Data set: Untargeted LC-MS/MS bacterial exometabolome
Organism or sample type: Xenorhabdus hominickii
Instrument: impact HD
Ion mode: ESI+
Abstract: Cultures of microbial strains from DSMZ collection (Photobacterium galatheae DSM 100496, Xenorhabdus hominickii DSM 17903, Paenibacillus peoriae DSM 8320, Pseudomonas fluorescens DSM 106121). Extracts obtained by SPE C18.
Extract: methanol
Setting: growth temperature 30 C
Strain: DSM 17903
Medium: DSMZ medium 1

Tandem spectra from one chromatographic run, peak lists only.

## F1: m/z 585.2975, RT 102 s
# m/z	intensità
585.298	100
189.058	36
541.307	30
542.308	11
308.190	8
223.094	6
141.065	6
284.117	5
180.046	5
183.094	4

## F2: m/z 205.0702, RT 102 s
# m/z	intensità
120.039	100
103.009	43
132.042	29
91.007	21
131.009	18
114.000	15
130.027	13
180.999	13
121.044	13
162.986	12

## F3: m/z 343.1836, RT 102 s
# m/z	intensità
127.047	100
155.047	64
70.013	42
183.118	15
286.159	10
163.043	8
128.050	8
110.027	7
104.990	7
86.048	5

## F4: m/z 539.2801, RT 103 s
# m/z	intensità
155.047	100
229.094	88
127.048	64
286.122	36
539.281	34
213.098	24
236.117	12
537.261	11
70.012	11
283.090	11

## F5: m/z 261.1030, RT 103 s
# m/z	intensità
107.006	100
136.038	58
154.039	37
155.047	26
197.101	26
98.930	23
116.945	16
134.959	12
261.103	12
113.029	11

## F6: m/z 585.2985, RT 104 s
# m/z	intensità
585.298	100
541.306	30
189.057	30
542.311	10
308.191	9
223.094	6
183.094	4
141.064	4
180.045	4
284.115	3

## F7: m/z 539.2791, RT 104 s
# m/z	intensità
155.047	100
229.094	80
127.048	53
286.121	34
539.281	25
213.098	22
70.014	12
156.051	12
132.028	11
283.090	10

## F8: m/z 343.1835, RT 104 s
# m/z	intensità
127.048	100
155.047	72
70.013	29
183.119	13
104.988	12
129.063	8
189.094	8
116.029	6
184.121	6
71.019	6

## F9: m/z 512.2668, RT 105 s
# m/z	intensità
229.095	100
399.178	36
512.268	34
155.047	30
171.045	27
286.122	24
127.048	22
400.179	14
199.116	12
230.096	11

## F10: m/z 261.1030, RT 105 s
# m/z	intensità
107.006	100
136.038	61
154.039	35
155.047	30
98.930	27
197.101	25
170.036	24
120.040	22
116.944	16
113.029	13

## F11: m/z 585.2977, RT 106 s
# m/z	intensità
585.298	100
189.058	32
541.306	26
542.312	9
308.193	8
223.092	5
284.117	4
183.094	4
141.065	3
309.194	3

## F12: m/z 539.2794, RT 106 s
# m/z	intensità
155.047	100
229.094	85
127.047	78
286.121	30
539.283	29
213.097	20
283.089	19
236.117	15
132.027	15
230.098	11

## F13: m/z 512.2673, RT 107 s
# m/z	intensità
229.094	100
399.178	39
155.048	37
512.268	30
286.124	30
171.045	24
127.048	22
86.012	16
261.103	15
230.098	13

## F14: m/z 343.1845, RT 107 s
# m/z	intensità
127.048	100
155.048	50
70.012	23
183.118	18
163.045	10
86.048	9
104.989	8
128.053	8
211.120	6
189.093	6

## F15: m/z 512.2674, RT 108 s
# m/z	intensità
229.094	100
399.177	43
155.048	32
127.047	25
512.270	24
286.122	24
171.044	23
261.102	18
230.099	16
268.106	10

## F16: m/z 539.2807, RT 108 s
# m/z	intensità
155.047	100
229.094	70
127.047	59
286.122	28
283.087	23
539.281	23
311.157	19
213.097	18
156.049	10
132.025	9

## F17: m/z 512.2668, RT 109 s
# m/z	intensità
229.094	100
399.178	37
155.047	32
171.044	32
512.264	32
261.103	26
286.121	23
127.047	18
230.097	14
227.115	11

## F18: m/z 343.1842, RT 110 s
# m/z	intensità
127.047	100
155.047	65
70.012	26
86.049	12
128.051	11
183.120	10
189.096	9
163.042	8
104.990	6
120.040	6

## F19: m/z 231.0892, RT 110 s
# m/z	intensità
158.063	100
143.036	49
168.049	28
130.025	14
146.025	13
159.065	13
157.053	12
144.044	12
154.030	12
132.919	11

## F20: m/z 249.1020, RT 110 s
# m/z	intensità
120.040	100
91.007	94
146.024	42
203.092	27
158.062	24
110.029	15
103.010	14
113.999	13
175.057	12
175.089	11

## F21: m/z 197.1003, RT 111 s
# m/z	intensità
154.039	100
150.933	60
197.101	46
132.920	44
70.013	34
124.072	30
98.931	30
169.100	22
153.031	15
72.029	12

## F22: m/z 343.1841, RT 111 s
# m/z	intensità
127.047	100
155.047	88
70.012	35
183.120	15
163.043	11
104.989	10
86.047	10
128.051	9
279.046	8
286.159	8

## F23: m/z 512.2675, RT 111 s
# m/z	intensità
229.094	100
261.103	42
399.178	39
155.048	38
512.269	30
286.122	30
171.045	25
127.047	20
380.124	16
230.096	15

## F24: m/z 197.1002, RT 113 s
# m/z	intensità
154.039	100
70.012	41
197.101	39
124.073	33
169.101	22
150.933	19
132.919	16
98.015	16
98.930	15
153.032	15

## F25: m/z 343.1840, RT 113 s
# m/z	intensità
127.047	100
155.046	59
70.012	28
163.042	13
104.989	12
183.122	10
128.051	8
197.101	8
116.032	7
86.047	7

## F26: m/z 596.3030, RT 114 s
# m/z	intensità
286.122	100
155.047	72
596.305	52
127.048	48
343.149	42
189.059	40
337.090	27
311.155	19
408.213	11
236.115	11

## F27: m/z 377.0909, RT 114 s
# m/z	intensità
333.038	100
334.041	19
335.078	18
240.967	14
315.027	14
261.102	10
208.973	9
292.970	9
226.986	8
136.037	8

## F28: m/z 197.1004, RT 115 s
# m/z	intensità
154.039	100
197.100	41
70.013	40
124.072	35
169.102	27
98.015	17
153.031	17
141.102	13
100.031	13
72.029	11

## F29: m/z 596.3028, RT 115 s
# m/z	intensità
286.120	100
155.047	82
596.303	48
189.059	47
127.048	43
343.148	32
337.090	22
236.117	14
287.124	14
401.066	14

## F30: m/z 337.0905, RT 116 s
# m/z	intensità
98.931	100
116.944	74
331.104	55
134.959	50
289.090	35
261.102	35
221.013	29
193.018	26
152.973	24
136.037	24

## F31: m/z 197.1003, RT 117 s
# m/z	intensità
154.039	100
70.013	40
197.100	38
124.072	36
169.102	28
98.015	19
153.031	16
100.031	13
141.102	13
72.029	11

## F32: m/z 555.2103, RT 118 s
# m/z	intensità
335.077	100
377.091	52
359.080	30
317.065	26
336.081	18
332.106	18
331.102	18
313.090	10
378.093	9
155.047	8

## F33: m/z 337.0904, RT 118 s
# m/z	intensità
98.931	100
331.102	66
116.944	53
313.090	40
289.090	31
134.957	29
337.091	20
261.103	19
332.108	15
297.113	15

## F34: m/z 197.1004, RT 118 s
# m/z	intensità
154.039	100
197.100	38
124.072	37
70.013	35
169.102	27
98.014	18
153.031	15
100.031	12
141.102	12
72.029	9

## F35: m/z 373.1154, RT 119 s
# m/z	intensità
98.930	100
331.103	81
333.038	64
116.944	55
313.090	48
134.958	35
329.065	32
194.970	29
212.984	25
176.959	21

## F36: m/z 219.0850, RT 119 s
# m/z	intensità
98.930	100
116.945	77
134.958	38
152.972	22
150.935	6
99.934	4
144.043	4
178.968	4
196.980	3
132.921	3

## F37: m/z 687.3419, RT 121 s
# m/z	intensità
331.103	100
313.091	48
332.107	15
509.225	9
295.079	8
314.096	6
491.213	6
334.080	5
510.230	3

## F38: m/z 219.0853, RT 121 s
# m/z	intensità
98.931	100
116.945	67
134.959	45
152.973	18
71.900	4
150.933	3

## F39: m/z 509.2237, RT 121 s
# m/z	intensità
329.064	100
229.094	60
399.178	24
311.052	20
330.068	20
155.046	15
171.045	15
127.047	14
286.120	11
227.114	8

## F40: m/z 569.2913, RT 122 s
# m/z	intensità
245.091	100
155.047	68
171.045	53
302.117	45
127.047	38
569.292	35
286.121	25
143.045	21
132.027	16
246.094	11

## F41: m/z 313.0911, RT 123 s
# m/z	intensità
149.024	100
104.990	39
98.930	26
116.944	25
134.959	22
199.079	14
70.012	11
287.050	11
152.971	10
289.088	10

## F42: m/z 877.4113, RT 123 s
# m/z	intensità
877.413	100
553.257	24
286.122	8
422.196	8
554.263	8
592.269	7
723.332	7
325.135	6
127.048	5
155.048	4

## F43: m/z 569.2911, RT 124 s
# m/z	intensità
245.091	100
155.047	60
171.045	45
302.118	43
127.047	37
569.291	34
286.122	26
143.045	25
132.027	15
189.058	14

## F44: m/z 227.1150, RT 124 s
# m/z	intensità
170.037	100
227.116	60
86.049	53
136.073	44
114.013	42
86.011	42
199.115	41
153.104	20
171.043	15
210.088	10

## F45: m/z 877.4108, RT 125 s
# m/z	intensità
877.413	100
553.260	29
592.275	9
422.195	9
286.121	9
554.264	8
127.048	7
155.047	7
723.338	5
820.388	5

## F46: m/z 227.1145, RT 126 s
# m/z	intensità
170.037	100
227.114	54
86.012	43
114.013	40
86.048	31
199.117	30
136.074	26
153.104	22
67.997	11
114.050	11

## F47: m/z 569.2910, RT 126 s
# m/z	intensità
245.091	100
155.047	57
171.045	53
569.292	41
302.117	41
127.047	36
286.122	35
143.045	25
132.027	19
189.058	18

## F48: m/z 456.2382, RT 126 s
# m/z	intensità
227.114	100
171.044	54
183.120	49
261.102	46
155.047	44
286.158	39
197.100	32
353.206	28
456.238	24
143.044	21

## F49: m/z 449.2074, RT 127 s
# m/z	intensità
227.115	100
405.214	75
449.208	71
249.102	67
258.134	35
141.065	35
346.162	33
127.047	27
96.035	24
203.090	22

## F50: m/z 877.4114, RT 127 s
# m/z	intensità
877.412	100
553.260	23
592.271	10
422.195	7
723.333	7
155.049	6
286.120	6
325.135	6
554.263	6
268.106	5

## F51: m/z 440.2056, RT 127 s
# m/z	intensità
169.102	100
70.013	94
266.094	70
337.172	70
189.058	59
155.046	52
171.045	46
127.047	38
286.120	34
197.099	26

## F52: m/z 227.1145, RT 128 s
# m/z	intensità
170.037	100
227.115	55
114.013	50
86.012	48
199.117	46
86.048	38
136.074	32
153.104	31
171.041	13
114.050	13

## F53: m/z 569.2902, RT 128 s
# m/z	intensità
245.091	100
155.047	59
171.045	55
302.118	50
569.294	43
286.121	40
127.047	33
143.045	24
189.058	19
132.027	16

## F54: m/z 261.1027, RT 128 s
# m/z	intensità
136.038	100
120.040	96
107.006	83
98.930	57
154.039	40
155.047	29
116.945	29
116.029	20
134.959	19
91.008	17

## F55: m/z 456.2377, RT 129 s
# m/z	intensità
227.115	100
171.044	24
183.119	21
228.119	17
155.047	13
261.102	13
286.159	13
143.045	8
353.205	8
197.101	8

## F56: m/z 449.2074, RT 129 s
# m/z	intensità
227.115	100
449.208	38
405.216	26
249.102	25
258.136	16
141.065	16
203.090	13
346.163	13
96.035	11
302.129	10

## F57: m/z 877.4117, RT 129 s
# m/z	intensità
877.413	100
553.258	24
592.271	9
422.193	9
286.121	8
155.048	7
127.046	6
268.110	6
723.337	6
554.263	5

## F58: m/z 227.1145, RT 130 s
# m/z	intensità
170.037	100
227.115	67
86.012	56
114.013	44
199.116	42
86.049	39
136.075	35
153.105	24
114.049	17
171.041	10

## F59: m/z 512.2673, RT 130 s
# m/z	intensità
229.094	100
399.178	43
155.047	32
512.269	31
171.045	28
286.121	27
127.047	17
230.097	12
227.115	11
268.110	10

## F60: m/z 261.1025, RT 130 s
# m/z	intensità
120.040	100
136.038	61
107.006	55
154.039	30
98.930	28
116.945	20
155.047	19
116.029	18
98.015	15
113.028	12

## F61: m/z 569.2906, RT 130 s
# m/z	intensità
245.091	100
155.047	67
171.045	57
569.291	46
302.118	44
286.122	37
127.047	36
286.085	22
189.058	19
143.045	19

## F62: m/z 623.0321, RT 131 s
# m/z	intensità
623.033	100
540.003	80
477.984	30
558.015	29
475.988	15
393.959	13
455.981	13
415.965	9
413.968	9
541.007	7

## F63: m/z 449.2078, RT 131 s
# m/z	intensità
227.115	100
449.208	22
405.214	22
249.101	14
141.066	13
70.013	11
346.161	8
155.047	8
258.134	8
120.039	8

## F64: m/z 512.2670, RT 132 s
# m/z	intensità
229.094	100
399.178	39
155.047	29
512.268	27
171.044	26
286.122	22
127.047	18
230.097	14
227.115	12
268.109	11

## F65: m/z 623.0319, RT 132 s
# m/z	intensità
623.032	100
540.002	80
477.983	30
558.015	28
393.960	17
475.988	15
415.962	12
455.980	11
620.287	11
541.005	10

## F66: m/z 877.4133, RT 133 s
# m/z	intensità
877.413	100
553.258	22
652.330	13
422.194	12
286.121	10
554.266	9
155.048	8
592.272	7
723.330	6
496.236	6

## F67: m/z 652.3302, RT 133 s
# m/z	intensità
496.234	100
229.094	43
652.334	36
497.239	29
399.179	23
268.109	19
553.261	18
155.047	15
127.048	15
286.121	14

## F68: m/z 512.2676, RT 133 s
# m/z	intensità
229.094	100
399.178	38
171.044	31
155.047	28
512.267	28
286.122	24
127.047	19
227.115	13
230.097	12
132.027	10

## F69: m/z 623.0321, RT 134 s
# m/z	intensità
623.032	100
540.003	76
558.012	30
477.984	29
620.286	18
475.988	17
455.980	15
393.960	14
415.963	13
189.058	10

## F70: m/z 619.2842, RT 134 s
# m/z	intensità
619.283	100
540.002	76
189.058	41
575.292	37
558.015	32
477.984	31
455.980	16
475.987	15
393.959	14
413.966	12

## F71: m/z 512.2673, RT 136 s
# m/z	intensità
229.094	100
399.178	44
512.268	31
155.047	27
286.121	26
171.045	25
227.114	17
127.047	16
230.098	12
199.117	11

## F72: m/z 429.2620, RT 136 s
# m/z	intensità
183.119	100
211.118	41
197.100	39
330.188	36
169.101	29
70.013	20
184.123	17
233.127	15
86.048	11
429.263	7

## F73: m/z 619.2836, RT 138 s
# m/z	intensità
619.284	100
189.058	37
540.003	37
575.293	29
558.013	13
477.982	13
576.295	11
342.179	10
393.961	8
475.988	7

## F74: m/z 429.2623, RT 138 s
# m/z	intensità
183.119	100
211.118	43
197.101	36
169.102	36
330.188	29
70.013	17
233.126	12
86.048	10
184.123	9
429.263	7

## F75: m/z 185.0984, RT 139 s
# m/z	intensità
86.049	100
112.069	39
128.019	33
112.993	28
71.992	12
118.977	12
69.017	11
114.049	11
97.019	8
84.991	6

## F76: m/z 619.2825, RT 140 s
# m/z	intensità
619.283	100
540.003	79
189.058	38
575.293	29
477.983	28
558.014	26
475.988	17
455.981	15
393.958	12
576.293	10

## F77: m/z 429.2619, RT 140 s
# m/z	intensità
183.119	100
211.117	47
169.101	40
197.100	36
70.013	23
330.188	20
86.048	14
184.122	11
316.170	11
233.127	11

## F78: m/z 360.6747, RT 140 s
# m/z	intensità
227.115	100
301.090	87
110.028	78
129.063	75
319.104	50
116.030	48
283.079	29
156.041	24
181.104	22
70.013	21

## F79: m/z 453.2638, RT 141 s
# m/z	intensità
227.115	100
181.103	15
228.118	13
153.104	7
209.102	4
86.048	4

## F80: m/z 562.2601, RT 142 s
# m/z	intensità
562.260	100
518.268	36
227.115	18
342.178	17
132.027	14
337.090	13
519.269	12
141.066	12
120.040	10
223.094	9

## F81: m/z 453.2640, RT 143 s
# m/z	intensità
227.115	100
228.118	13
181.103	12
153.104	5
86.048	4
199.116	3
86.012	3

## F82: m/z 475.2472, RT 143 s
# m/z	intensità
249.099	100
227.115	55
301.091	28
129.063	20
319.103	18
110.028	18
70.013	15
116.029	13
228.117	12
250.101	11

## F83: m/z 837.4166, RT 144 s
# m/z	intensità
837.417	100
286.121	35
610.320	22
584.267	19
552.276	16
527.242	13
155.047	10
343.148	8
189.058	8
495.252	8

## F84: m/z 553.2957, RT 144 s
# m/z	intensità
155.047	100
229.094	98
127.047	58
286.122	39
553.296	29
325.172	13
230.097	12
132.027	11
250.133	10
70.013	9

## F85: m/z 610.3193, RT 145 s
# m/z	intensità
155.047	100
610.320	90
286.122	75
127.047	70
189.058	31
343.148	27
456.239	23
286.157	20
553.297	19
268.110	17

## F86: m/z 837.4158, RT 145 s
# m/z	intensità
837.417	100
286.122	36
610.320	28
552.278	16
584.265	16
155.047	14
527.243	13
611.321	10
343.148	9
553.281	9

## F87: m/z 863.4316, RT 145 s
# m/z	intensità
863.434	100
286.122	24
521.268	19
155.048	17
578.294	15
553.296	13
127.048	11
189.058	9
610.318	9
861.416	9

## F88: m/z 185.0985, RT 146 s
# m/z	intensità
86.049	100
114.049	79
112.069	64
140.071	51
71.993	36
112.993	33
128.018	19
84.033	16
185.099	16
138.982	9

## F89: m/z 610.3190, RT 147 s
# m/z	intensità
155.047	100
127.047	79
610.321	77
286.121	43
286.158	32
456.238	30
553.296	20
189.058	20
268.109	19
183.119	15

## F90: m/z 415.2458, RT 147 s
# m/z	intensità
169.101	100
171.081	63
199.080	46
197.101	43
314.192	33
70.013	28
217.129	23
155.047	13
298.160	12
153.068	11

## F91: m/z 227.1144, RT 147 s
# m/z	intensità
181.067	100
125.031	57
183.061	25
153.104	23
86.049	21
86.012	15
153.068	13
181.103	11
124.072	11
67.996	11

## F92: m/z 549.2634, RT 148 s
# m/z	intensità
155.047	100
229.094	99
127.047	56
286.122	36
325.173	12
250.133	12
132.027	10
70.013	9
183.119	8
422.232	7

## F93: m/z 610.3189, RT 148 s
# m/z	intensità
155.047	100
127.047	82
610.320	80
286.122	43
456.240	34
286.159	32
189.058	29
553.297	23
268.108	21
70.013	19

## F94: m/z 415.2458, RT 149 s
# m/z	intensità
169.102	100
171.081	84
199.080	58
197.100	54
70.013	37
314.191	34
217.129	27
155.047	17
153.068	17
298.158	15

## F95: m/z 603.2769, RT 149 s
# m/z	intensità
286.121	100
155.047	67
189.058	59
603.279	45
127.047	38
171.044	36
129.064	36
456.202	33
120.040	28
244.106	26

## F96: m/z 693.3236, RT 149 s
# m/z	intensità
260.103	100
430.184	84
155.047	67
527.240	61
286.122	60
535.248	50
127.048	47
422.194	46
189.059	40
268.108	39

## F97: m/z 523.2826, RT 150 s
# m/z	intensità
261.103	100
155.047	39
213.097	37
263.119	34
120.040	27
127.047	22
116.029	21
262.106	15
215.092	14
270.126	12

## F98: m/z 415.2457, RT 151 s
# m/z	intensità
169.101	100
171.081	71
116.029	68
70.013	52
199.080	46
335.077	45
333.038	44
86.048	43
129.063	37
197.100	34

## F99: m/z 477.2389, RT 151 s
# m/z	intensità
261.103	100
110.028	100
362.171	36
120.040	28
70.013	20
156.043	19
215.093	19
86.049	17
127.047	17
235.097	16

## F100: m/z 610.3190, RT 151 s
# m/z	intensità
348.140	100
261.103	90
155.047	85
127.047	55
189.058	42
610.321	38
129.062	34
229.094	31
70.013	30
171.044	26

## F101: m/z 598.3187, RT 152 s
# m/z	intensità
155.047	100
598.319	96
286.158	80
127.047	61
183.119	42
343.184	36
268.146	26
523.284	25
211.117	25
256.108	25

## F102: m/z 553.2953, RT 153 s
# m/z	intensità
155.047	100
229.094	62
127.047	52
442.223	50
272.141	34
286.122	29
171.045	23
339.190	21
124.047	21
367.185	20

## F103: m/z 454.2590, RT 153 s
# m/z	intensità
226.094	100
227.079	43
70.013	34
183.119	32
198.096	28
116.029	28
129.063	23
341.167	22
110.029	21
86.049	21

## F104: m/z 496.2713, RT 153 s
# m/z	intensità
213.097	100
155.047	79
127.047	48
229.094	39
496.273	34
171.045	34
383.183	28
183.119	28
286.120	28
129.064	26

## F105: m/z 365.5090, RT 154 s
# m/z	intensità
110.028	100
129.063	65
217.056	65
116.029	60
86.048	56
83.996	50
181.031	39
253.109	39
235.095	38
156.043	35

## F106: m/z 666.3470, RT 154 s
# m/z	intensità
666.348	100
342.189	99
155.047	59
127.047	52
245.127	30
422.195	28
512.267	27
268.109	25
325.136	24
609.324	22

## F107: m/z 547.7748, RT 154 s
# m/z	intensità
245.055	100
217.056	92
86.048	38
253.107	35
547.775	35
116.029	35
110.029	34
129.063	32
189.057	30
261.103	25

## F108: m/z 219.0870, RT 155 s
# m/z	intensità
120.040	100
98.930	41
146.060	22
116.944	19
103.009	18
134.959	14
91.008	13
121.044	8
152.973	8
128.020	7

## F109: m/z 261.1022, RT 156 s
# m/z	intensità
120.040	100
170.037	68
114.013	19
86.012	19
261.103	15
170.064	9
103.010	9
121.044	8
233.105	6
169.029	6

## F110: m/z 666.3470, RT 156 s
# m/z	intensità
342.189	100
666.348	93
155.047	68
127.047	56
245.127	30
268.109	26
422.194	26
512.267	26
343.191	22
325.136	22

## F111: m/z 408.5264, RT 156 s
# m/z	intensità
280.078	100
110.028	62
129.063	51
83.995	51
181.030	44
116.029	43
86.048	36
102.010	33
335.077	27
227.042	26

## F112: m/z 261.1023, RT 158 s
# m/z	intensità
120.040	100
170.037	65
114.013	21
86.012	16
261.102	14
170.064	10
103.010	8
121.043	6
169.028	6
233.105	6

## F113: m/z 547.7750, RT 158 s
# m/z	intensità
245.055	100
547.776	84
217.056	77
116.029	46
110.028	46
253.109	44
86.048	32
129.064	30
235.095	24
213.097	22

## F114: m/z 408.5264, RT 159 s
# m/z	intensità
110.029	100
116.029	80
83.996	78
129.063	72
86.048	64
102.011	57
181.031	56
217.057	52
197.101	44
199.043	41

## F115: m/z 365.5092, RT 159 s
# m/z	intensità
110.029	100
116.029	73
129.064	61
86.048	48
217.057	45
253.107	33
83.996	33
181.030	33
235.095	33
102.010	25

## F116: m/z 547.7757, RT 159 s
# m/z	intensità
245.054	100
217.056	96
547.777	85
116.029	51
110.029	50
253.109	41
213.097	31
86.048	30
235.095	26
494.270	17

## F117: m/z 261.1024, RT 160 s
# m/z	intensità
120.040	100
170.037	69
86.012	18
114.013	17
261.103	13
170.063	8
103.010	8
121.043	8
98.931	7
169.029	6

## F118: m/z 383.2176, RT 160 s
# m/z	intensità
155.047	100
127.047	96
70.013	15
116.029	7
128.049	7
110.029	6
156.050	6
86.050	6
240.147	5
183.119	5
